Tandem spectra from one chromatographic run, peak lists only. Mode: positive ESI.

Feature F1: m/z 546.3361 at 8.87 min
m/z I(rel)
525.361 97
509.276 234
505.292 101
490.318 83
487.295 997
431.226 453
376.178 345
375.169 845
375.101 83
350.146 112
349.085 130
321.116 94
320.110 194
319.139 112
319.100 219
263.046 1000
231.000 101
218.992 104

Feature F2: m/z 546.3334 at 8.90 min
m/z I(rel)
543.408 87
509.275 204
498.742 66
488.300 182
487.296 1000
466.773 95
431.232 175
423.260 69
403.190 69
376.175 196
375.173 775
319.152 93
319.110 262
311.953 71
264.054 127
263.045 431
222.016 74
165.065 79

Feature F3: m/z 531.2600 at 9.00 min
m/z I(rel)
531.262 1000
528.277 91
488.283 56
459.159 87
443.074 69
404.678 100
375.165 134
360.953 74
319.230 56
299.046 108
279.075 78
273.181 56
269.058 121
201.163 91
195.030 95
151.011 100
125.003 69
80.950 87

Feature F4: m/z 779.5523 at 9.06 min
m/z I(rel)
779.548 1000
674.193 25
625.112 26
577.280 25
525.473 28
507.792 22
495.058 26
443.155 30
429.210 24
407.305 24
370.141 25
313.254 22
297.933 36
293.216 30
279.162 24
261.848 36
175.131 23
89.058 26

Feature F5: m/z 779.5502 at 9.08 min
m/z I(rel)
779.548 1000
777.534 29
776.523 59
775.592 47
775.519 49
763.227 35
736.044 54
724.160 37
721.531 38
699.453 32
696.009 38
541.653 44
487.317 41
429.169 28
337.946 32
234.175 41
193.109 29
111.064 29

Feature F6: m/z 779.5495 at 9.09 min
m/z I(rel)
779.549 1000
777.431 41
776.380 34
755.041 39
695.015 56
677.149 31
646.195 39
614.640 32
532.182 26
364.194 45
341.167 31
291.208 31
279.023 26
275.099 51
243.947 60
190.925 39
117.092 37
101.094 50

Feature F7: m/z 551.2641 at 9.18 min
m/z I(rel)
551.264 1000
533.254 112
502.086 93
489.530 75
477.231 95
463.211 80
445.208 110
421.252 107
421.202 88
415.165 68
395.476 73
392.198 73
378.171 95
377.168 73
358.997 83
264.126 93
205.070 78
159.137 85

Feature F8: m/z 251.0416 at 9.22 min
m/z I(rel)
251.041 1000
241.013 53
237.007 31
224.985 37
223.069 42
207.032 23
191.001 28
185.027 36
178.961 47
169.040 29
168.062 23
167.008 78
149.046 45
126.087 55
93.036 26
75.042 40

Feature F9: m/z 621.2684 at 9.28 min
m/z I(rel)
621.269 1000
594.270 54
593.280 115
549.246 60
548.207 65
547.235 90
533.220 60
521.269 56
519.240 113
475.212 59
474.207 69
461.200 148
459.183 50
447.198 79
446.209 82
405.166 66
404.209 53
403.175 70

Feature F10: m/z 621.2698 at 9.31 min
m/z I(rel)
621.270 1000
594.284 31
593.280 36
550.260 35
549.249 43
547.231 109
521.251 57
519.234 57
475.220 44
474.203 24
462.194 26
461.193 32
447.223 37
447.188 24
446.212 29
445.203 25
433.199 70
420.227 32

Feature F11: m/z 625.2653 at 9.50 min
m/z I(rel)
625.271 1000
607.444 76
568.248 64
567.255 86
565.244 189
538.266 108
538.230 52
523.281 50
523.233 52
493.273 95
466.273 54
465.230 91
452.222 84
451.213 142
422.249 57
421.247 74
420.244 61
407.216 62

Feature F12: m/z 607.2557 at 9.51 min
m/z I(rel)
607.262 1000
591.246 150
550.967 131
549.240 164
548.235 469
547.242 399
531.251 183
520.246 146
487.037 127
476.220 178
475.223 277
474.207 127
461.225 146
431.227 150
419.216 178
352.133 141
280.864 164
213.154 169

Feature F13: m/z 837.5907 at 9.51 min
m/z I(rel)
837.591 1000
834.654 54
833.614 66
808.024 66
785.079 64
745.283 56
674.325 77
655.408 69
555.001 51
532.256 48
503.700 59
484.281 61
431.056 51
418.861 74
398.009 51
296.079 64
225.039 56
118.102 77

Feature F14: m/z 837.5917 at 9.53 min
m/z I(rel)
837.585 1000
835.530 106
833.640 109
833.474 139
787.375 63
707.107 63
647.096 56
623.178 76
615.515 89
581.450 56
578.134 60
547.394 70
535.116 116
488.774 60
369.927 56
243.155 60
230.147 73
123.120 70

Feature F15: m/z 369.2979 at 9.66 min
m/z I(rel)
369.297 1000
243.161 62
228.019 98
226.041 42
225.047 153
223.063 280
200.002 75
91.052 81

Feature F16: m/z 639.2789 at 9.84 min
m/z I(rel)
639.279 1000
637.130 517
636.137 474
623.313 166
565.239 346
539.253 308
538.273 228
523.243 204
521.249 194
509.232 199
493.262 246
492.221 185
475.206 218
466.235 204
452.221 289
451.211 166
433.192 246
363.211 218

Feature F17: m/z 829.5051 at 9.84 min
m/z I(rel)
829.510 1000
827.007 72
774.039 66
662.306 69
554.284 84
551.268 114
520.311 114
519.261 78
507.401 225
456.013 63
446.194 75
429.245 69
394.163 78
333.198 105
329.072 66
203.061 78
196.137 75
155.069 72

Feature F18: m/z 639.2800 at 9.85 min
m/z I(rel)
639.281 1000
637.130 136
636.129 107
635.167 61
566.245 115
565.248 180
537.251 57
524.240 73
521.251 69
503.237 60
493.272 56
466.236 65
465.230 87
452.216 114
451.219 68
451.196 53
421.242 77
158.091 53

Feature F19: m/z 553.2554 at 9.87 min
m/z I(rel)
553.253 1000
551.266 184
550.637 141
533.263 175
526.987 127
517.412 104
513.220 113
500.169 137
376.836 132
316.262 151
295.896 132
280.961 113
215.009 156
199.110 175
186.952 127
174.097 151
120.085 132
95.075 99

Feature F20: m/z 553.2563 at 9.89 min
m/z I(rel)
553.259 1000
551.264 184
551.087 98
549.750 94
537.991 102
514.269 118
513.246 102
451.497 125
420.174 94
419.179 114
381.004 67
365.143 125
321.047 90
311.290 110
300.056 82
293.212 75
264.806 122
229.081 114

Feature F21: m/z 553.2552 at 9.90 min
m/z I(rel)
553.256 1000
551.355 46
551.279 48
545.734 53
531.508 65
513.261 145
503.297 48
464.667 51
419.187 70
389.266 58
330.901 46
235.161 48
215.126 73
202.076 63
186.963 46
149.074 87
133.972 63
122.105 65

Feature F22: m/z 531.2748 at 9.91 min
m/z I(rel)
528.348 94
528.096 75
519.201 98
518.990 114
431.316 75
429.224 94
418.658 106
388.242 79
293.045 118
283.265 169
275.169 126
263.137 169
222.089 118
173.133 110
133.063 83
119.085 1000
107.083 106
95.083 91

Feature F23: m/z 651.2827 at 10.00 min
m/z I(rel)
651.279 1000
648.260 136
634.289 156
633.266 136
583.046 146
574.241 186
563.241 191
532.198 156
527.228 261
517.216 276
517.179 156
513.200 196
489.199 171
477.860 161
435.215 151
392.658 156
391.229 141
267.082 131

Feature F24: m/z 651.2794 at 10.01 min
m/z I(rel)
651.280 1000
648.467 104
634.294 155
633.274 205
623.275 164
619.333 117
601.243 145
595.276 123
593.279 211
574.256 151
573.252 211
517.222 107
491.688 123
472.219 110
471.223 104
447.173 101
331.266 101
82.944 107

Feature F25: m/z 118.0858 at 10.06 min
m/z I(rel)
118.084 1000
94.943 86
76.928 108

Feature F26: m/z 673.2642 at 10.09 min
m/z I(rel)
673.262 1000
614.239 104
552.488 79
521.284 87
513.208 83
470.332 112
432.131 133
425.784 129
418.280 83
414.256 91
378.189 95
369.252 95
361.176 100
249.143 83
240.017 104
191.140 95
153.001 129
80.948 116

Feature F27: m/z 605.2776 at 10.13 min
m/z I(rel)
605.275 1000
603.412 68
535.265 70
534.261 212
533.251 482
531.249 102
488.251 76
476.287 81
475.243 170
474.236 149
473.228 117
472.215 68
459.247 149
459.189 66
444.237 76
414.193 74
287.052 64
188.105 66

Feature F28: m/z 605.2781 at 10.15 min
m/z I(rel)
605.272 1000
603.435 57
602.397 62
534.255 57
533.250 225
531.226 99
531.025 57
523.111 53
504.243 55
504.215 75
487.256 64
476.983 51
473.229 59
460.233 70
459.231 101
459.176 55
430.177 73
416.214 75

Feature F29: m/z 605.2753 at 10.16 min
m/z I(rel)
605.274 1000
603.432 127
603.279 86
533.258 139
504.246 109
474.204 139
459.239 90
443.242 75
430.215 90
430.174 97
417.219 187
415.192 105
401.256 94
369.253 86
282.059 86
241.196 112
177.060 135
157.103 116

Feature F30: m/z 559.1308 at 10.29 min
m/z I(rel)
559.130 1000
372.079 24
357.072 38
356.045 25
302.060 49
301.068 46
298.997 29
297.072 25
288.982 25
287.007 46
285.013 51
282.050 27
226.047 52
225.040 84
223.058 76
194.975 23
184.888 24
168.963 25

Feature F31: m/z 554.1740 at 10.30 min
m/z I(rel)
373.092 215
372.103 339
371.100 811
357.076 160
356.069 366
355.071 762
301.057 119
300.064 124
299.061 788
297.085 273
286.011 151
285.009 322
283.030 116
225.042 604
224.065 234
223.064 1000
208.033 115
207.033 176

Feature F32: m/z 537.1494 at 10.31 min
m/z I(rel)
373.092 221
372.102 184
371.101 588
357.066 223
356.070 404
355.069 1000
301.059 109
300.063 144
299.062 653
297.081 157
286.008 203
285.009 571
281.050 151
266.998 185
226.043 124
225.042 683
224.063 176
223.063 792

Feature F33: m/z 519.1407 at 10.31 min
m/z I(rel)
504.113 142
503.101 195
417.033 87
416.033 161
415.034 178
359.032 104
344.971 109
326.963 99
301.057 126
300.064 250
299.060 1000
282.059 79
281.053 181
239.099 68
227.040 108
225.047 92
209.014 85
167.055 468

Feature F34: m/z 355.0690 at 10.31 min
m/z I(rel)
355.072 1000
332.312 43
331.301 153
313.294 64
301.250 51
287.016 89
285.008 342
278.972 46
278.277 74
270.972 69
266.997 133
250.962 51
240.950 107
239.201 61
225.038 54
122.102 48
91.055 189
79.019 99

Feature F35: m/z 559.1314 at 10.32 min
m/z I(rel)
559.131 1000
374.098 16
373.098 59
372.101 21
371.097 17
357.066 15
356.073 8
355.070 11
301.059 19
300.064 7
299.082 12
288.051 10
285.008 8
227.041 11
226.041 8
225.047 16
224.063 16
223.062 27

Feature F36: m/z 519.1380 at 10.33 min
m/z I(rel)
504.111 180
503.077 67
416.050 62
415.044 223
345.979 60
326.964 136
301.056 106
300.061 231
299.062 1000
297.051 57
281.055 129
269.001 72
225.040 156
169.053 95
168.058 67
167.052 125
149.042 228
118.026 55

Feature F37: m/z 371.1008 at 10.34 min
m/z I(rel)
371.097 111
357.069 189
356.067 281
355.069 1000
303.022 122
300.063 143
299.064 196
287.010 116
286.010 151
285.007 496
281.049 118
269.988 59
268.981 118
267.004 80
265.015 54
225.045 96
167.053 133
91.056 180

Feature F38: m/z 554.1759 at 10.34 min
m/z I(rel)
373.089 313
372.103 461
371.102 1000
356.068 308
355.068 494
301.058 174
299.063 604
297.084 219
285.011 489
283.032 186
281.053 217
266.996 250
226.042 272
225.043 788
224.068 243
223.062 879
209.012 117
207.029 139

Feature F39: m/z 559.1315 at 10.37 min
m/z I(rel)
559.131 1000
556.241 24
550.365 32
548.997 25
488.817 30
374.098 31
373.125 27
373.088 59
357.062 25
299.086 62
299.055 29
281.062 29
228.040 23
227.042 29
225.057 30
223.055 32
215.144 34
87.041 30

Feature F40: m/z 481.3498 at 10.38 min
m/z I(rel)
481.350 1000
438.937 55
421.796 55
415.294 97
397.251 101
343.819 93
283.274 63
224.066 59
168.035 80
162.914 89
147.113 51
103.952 51

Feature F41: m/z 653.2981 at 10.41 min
m/z I(rel)
653.295 438
651.429 141
567.253 127
565.245 1000
547.225 83
537.253 145
503.241 149
493.264 228
493.226 130
475.256 130
464.227 116
453.228 116
452.228 112
437.261 94
436.159 83
433.205 101
391.228 98
332.124 87

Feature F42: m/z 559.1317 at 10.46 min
m/z I(rel)
559.124 1000
537.489 107
515.212 116
428.199 94
420.886 103
384.930 98
357.065 147
299.085 89
279.886 121
269.168 130
223.058 121
220.899 94
184.888 103
176.135 98
160.118 130
131.066 98
126.040 125
82.945 98

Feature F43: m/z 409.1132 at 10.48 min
m/z I(rel)
409.112 1000
391.272 78
383.201 112
371.184 62
353.282 34
339.225 97
324.866 66
243.140 75
80.945 88

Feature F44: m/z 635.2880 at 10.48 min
m/z I(rel)
635.283 1000
608.302 127
600.194 72
577.284 97
576.266 181
575.278 251
547.276 166
547.245 84
519.245 114
474.200 99
461.192 129
446.205 206
445.235 94
433.202 136
417.204 112
411.155 79
305.253 77
175.126 79

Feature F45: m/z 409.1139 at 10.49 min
m/z I(rel)
409.116 1000
404.334 20
371.792 26
363.213 32
327.271 25
299.128 29
284.053 28
226.041 25
223.062 32
203.022 25
87.974 47

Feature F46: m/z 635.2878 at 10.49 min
m/z I(rel)
635.289 1000
576.271 202
575.262 390
547.264 180
519.242 93
519.195 63
476.210 69
475.231 80
475.213 81
474.202 65
473.193 100
459.214 78
447.220 96
446.208 111
445.205 100
433.214 80
432.194 72
431.189 100

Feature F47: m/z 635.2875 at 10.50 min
m/z I(rel)
635.289 1000
608.290 55
607.296 62
576.271 278
575.265 398
561.236 65
547.271 135
519.205 59
501.226 60
474.206 87
473.188 51
459.191 77
448.212 112
447.217 91
445.205 76
433.212 90
419.220 94
387.156 52

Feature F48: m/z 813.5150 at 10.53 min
m/z I(rel)
813.510 1000
799.468 73
724.740 86
666.522 66
652.454 76
520.289 76
519.285 349
519.214 111
499.312 69
434.112 66
417.921 69
411.887 104
369.949 76
357.068 86
339.269 93
337.163 90
315.097 90
261.224 80

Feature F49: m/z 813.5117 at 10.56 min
m/z I(rel)
813.511 1000
675.410 73
594.474 117
582.859 66
582.803 60
545.367 79
536.295 89
535.282 215
519.313 70
479.043 60
475.837 60
457.175 63
452.848 79
449.858 79
243.100 108
167.002 66
133.098 60
115.075 108

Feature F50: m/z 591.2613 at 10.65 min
m/z I(rel)
591.262 1000
588.863 103
588.411 128
564.267 304
563.263 469
560.987 115
518.222 243
517.234 181
505.084 115
467.379 128
420.191 119
405.255 111
370.678 119
362.742 169
344.111 111
267.217 123
115.960 99
99.083 99

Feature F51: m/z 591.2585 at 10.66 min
m/z I(rel)
591.260 1000
589.398 146
565.268 139
564.265 146
563.269 285
529.400 109
529.363 101
517.225 262
485.226 127
474.224 101
445.170 229
415.184 131
256.159 120
251.159 112
191.152 116
188.102 101
186.127 94
168.092 94

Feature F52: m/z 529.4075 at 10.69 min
m/z I(rel)
529.414 1000
527.443 126
525.891 70
484.128 116
473.830 90
438.898 85
429.081 141
428.197 65
427.941 65
399.279 90
361.790 80
283.267 75

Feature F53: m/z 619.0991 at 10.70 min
m/z I(rel)
619.095 1000
616.956 83
616.534 93
612.793 69
582.088 88
557.237 69
491.433 97
462.882 111
352.888 69
349.133 144
283.043 79
274.933 139
236.061 148
227.037 134
217.068 102
174.976 144
173.118 130

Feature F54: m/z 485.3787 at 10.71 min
m/z I(rel)
485.381 1000
483.309 82
479.846 66
444.818 62
436.744 94
427.319 90
404.714 74
394.833 70
392.176 86
352.209 55
344.879 70
227.070 105
217.002 94

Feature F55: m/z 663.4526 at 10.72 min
m/z I(rel)
663.458 509
661.460 157
608.396 176
607.386 270
566.244 183
565.237 255
551.331 202
551.248 120
496.276 120
495.263 1000
439.196 183
384.149 112
383.136 341
350.276 109
327.079 375
327.024 112
307.107 109
251.044 139

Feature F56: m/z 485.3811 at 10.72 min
m/z I(rel)
485.381 1000
465.369 52
354.289 82
321.244 139
314.276 94
285.006 86
261.896 71
215.995 101
184.896 82
171.001 49
110.099 67

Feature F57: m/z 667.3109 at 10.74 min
m/z I(rel)
667.306 448
665.438 226
664.491 226
664.445 288
609.390 208
608.400 340
607.392 288
565.245 1000
551.334 486
538.243 245
521.261 325
503.242 264
496.255 292
495.272 212
461.219 226
439.205 264
384.145 226
327.074 245

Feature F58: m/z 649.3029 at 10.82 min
m/z I(rel)
649.305 1000
622.315 139
576.263 167
575.260 511
549.335 95
532.225 129
485.248 95
476.220 95
475.220 155
474.213 202
461.204 101
459.207 104
448.213 142
447.220 164
446.204 148
433.203 180
432.195 205
101.092 101

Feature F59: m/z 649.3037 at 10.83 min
m/z I(rel)
649.300 1000
647.281 46
645.971 46
603.252 54
577.274 45
576.264 91
575.271 230
547.260 79
519.260 57
487.229 46
475.249 62
475.218 56
461.200 67
460.183 45
447.210 67
446.202 112
419.229 60
146.122 45

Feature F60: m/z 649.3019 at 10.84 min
m/z I(rel)
649.303 1000
621.326 62
621.268 72
604.262 60
579.307 73
577.281 87
575.256 245
547.274 90
547.232 108
531.234 60
521.293 120
487.215 83
486.197 72
474.214 88
447.206 73
446.209 107
417.165 68
405.211 77

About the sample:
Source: Citrus sinensis
Mass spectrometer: maXis 4G
Study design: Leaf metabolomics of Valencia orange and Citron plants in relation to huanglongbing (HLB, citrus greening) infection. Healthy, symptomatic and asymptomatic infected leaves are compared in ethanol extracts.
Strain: Valencia orange
Extract: ethanol
Material: leaf
Title: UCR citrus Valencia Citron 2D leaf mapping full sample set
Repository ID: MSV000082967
